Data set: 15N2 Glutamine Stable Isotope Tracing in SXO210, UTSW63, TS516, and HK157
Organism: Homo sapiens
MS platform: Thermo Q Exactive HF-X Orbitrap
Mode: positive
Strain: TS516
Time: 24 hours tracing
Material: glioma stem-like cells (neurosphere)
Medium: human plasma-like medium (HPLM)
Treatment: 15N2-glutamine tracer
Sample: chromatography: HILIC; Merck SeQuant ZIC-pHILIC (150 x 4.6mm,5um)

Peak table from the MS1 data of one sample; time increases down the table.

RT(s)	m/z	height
913	132.076	1.5e5
913	149.023	1.1e5
917	81.044	3.7e5
917	221.092	7.6e4
917	295.112	4.3e4
918	312.137	8.1e4
920	223.087	9.9e4
920	330.156	8.9e4
920	73.065	6.1e4
920	297.106	5.1e4
920	238.110	4.8e4
920	85.064	4.3e4
920	115.075	3.7e4
920	359.062	3.1e4
921	313.130	1.6e5
921	240.097	1.1e5
921	97.064	4.3e4
921	269.975	3.7e4
923	241.091	2.3e5
923	250.055	4.3e4
923	126.055	2.9e4
923	390.123	2.9e4
924	95.085	2.6e5
924	224.831	1.2e5
925	119.081	4.6e5
925	139.111	4.6e5
925	237.115	1.9e5
925	405.175	1.3e5
925	298.103	7.2e4
925	167.055	6.4e4
925	124.024	4.8e4
925	449.112	4.6e4
925	77.071	4.6e4
925	165.050	4.5e4
925	148.065	3.0e4
926	328.160	5.5e5
926	188.091	4.4e5
926	387.148	3.8e5
926	240.094	3.4e5
926	81.044	2.3e5
926	208.031	2.3e5
926	198.096	2.2e5
926	205.028	2.1e5
926	164.091	2.1e5
926	312.132	1.9e5
926	374.096	1.9e5
926	121.101	1.7e5
926	227.021	1.7e5
926	73.065	1.6e5
926	388.126	1.3e5
926	145.122	1.2e5
926	132.083	1.1e5
926	90.073	1.1e5
926	98.071	9.0e4
926	83.049	8.8e4
926	184.073	7.8e4
926	118.068	7.8e4
926	98.975	6.7e4
926	90.055	6.4e4
926	127.111	6.3e4
926	115.036	6.2e4
926	171.112	6.1e4
926	99.080	5.5e4
926	224.066	5.0e4
926	268.977	4.7e4
926	166.107	4.4e4
926	373.114	4.1e4
926	99.044	4.0e4
926	220.029	3.9e4
926	121.007	3.9e4
926	127.038	3.8e4
926	73.774	3.7e4
926	77.575	2.8e4
927	227.039	1.9e5
927	102.013	1.6e5
927	283.047	1.5e5
927	123.055	1.5e5
927	233.967	1.4e5
927	432.084	9.1e4
927	375.093	9.0e4
927	170.096	8.5e4
927	285.008	8.3e4
927	187.029	6.8e4
927	342.016	6.7e4
927	315.109	6.5e4
927	394.876	4.7e4
927	86.042	3.9e4
927	129.091	3.7e4
927	119.039	3.6e4
927	77.620	3.5e4
928	147.065	3.1e5
928	73.047	1.8e5
928	225.059	1.3e5
928	313.142	9.9e4
928	153.127	9.0e4
928	298.098	9.0e4
928	329.159	8.9e4
928	263.086	6.7e4
928	262.110	6.5e4
928	99.055	5.8e4
928	151.041	5.7e4
928	144.065	5.1e4
928	206.102	4.6e4
928	251.094	4.6e4
928	117.102	4.2e4
928	187.126	4.2e4
928	438.840	4.0e4
928	115.073	4.0e4
928	100.039	3.7e4
928	167.106	3.6e4
928	111.080	3.2e4
928	228.021	3.2e4
930	464.141	5.5e5
930	209.011	4.7e5
930	299.060	3.9e5
930	102.091	2.9e5
930	297.081	2.3e5
930	143.106	2.0e5
930	224.832	1.6e5
930	136.061	1.3e5
930	249.058	1.3e5
930	79.054	1.3e5
930	109.101	1.1e5
930	275.923	1.0e5
930	85.028	1.0e5
930	150.044	1.0e5
930	224.080	9.4e4
930	101.059	8.3e4
930	359.027	7.5e4
930	180.086	7.4e4
930	301.057	7.0e4
930	102.997	6.6e4
930	133.085	6.6e4
930	107.085	6.1e4
930	180.974	5.9e4
930	205.047	5.8e4
930	350.883	5.8e4
930	298.081	5.7e4
930	145.018	4.9e4
930	343.014	4.7e4
930	97.039	4.6e4
930	178.986	4.5e4
930	172.152	4.4e4
930	317.933	4.2e4
930	156.076	4.1e4
930	113.059	4.0e4
930	205.052	3.7e4
930	192.980	3.2e4
930	389.145	3.2e4
930	127.075	3.0e4
930	113.070	2.8e4
931	163.017	4.4e5
931	313.112	3.7e5
931	226.041	3.0e5
931	130.049	2.2e5
931	91.054	2.0e5
931	84.044	1.9e5
931	448.115	1.8e5
931	138.135	1.4e5
931	131.081	1.2e5
931	468.853	9.4e4
931	75.055	8.9e4
931	82.073	8.9e4
931	76.039	8.2e4
931	121.064	7.8e4
931	90.037	7.7e4
931	155.990	7.5e4
931	300.060	7.4e4
931	147.112	7.3e4
931	210.010	7.1e4
931	160.901	6.9e4
931	250.037	6.6e4
931	274.943	6.6e4
931	130.086	6.2e4
931	132.065	5.7e4
931	554.813	4.9e4
931	221.101	4.1e4
931	348.069	3.9e4
931	98.060	3.8e4
931	466.138	3.7e4
931	88.021	3.7e4
931	221.066	3.6e4
931	294.917	3.5e4
931	112.050	3.1e4
931	373.113	3.1e4
932	145.007	4.3e5
932	341.017	2.8e5
932	136.021	1.5e5
932	179.990	9.9e4
932	73.047	9.8e4
932	198.984	7.4e4
932	215.015	7.3e4
932	406.172	6.2e4
932	335.944	5.7e4
932	124.039	5.6e4
932	300.860	5.3e4
932	371.233	4.1e4
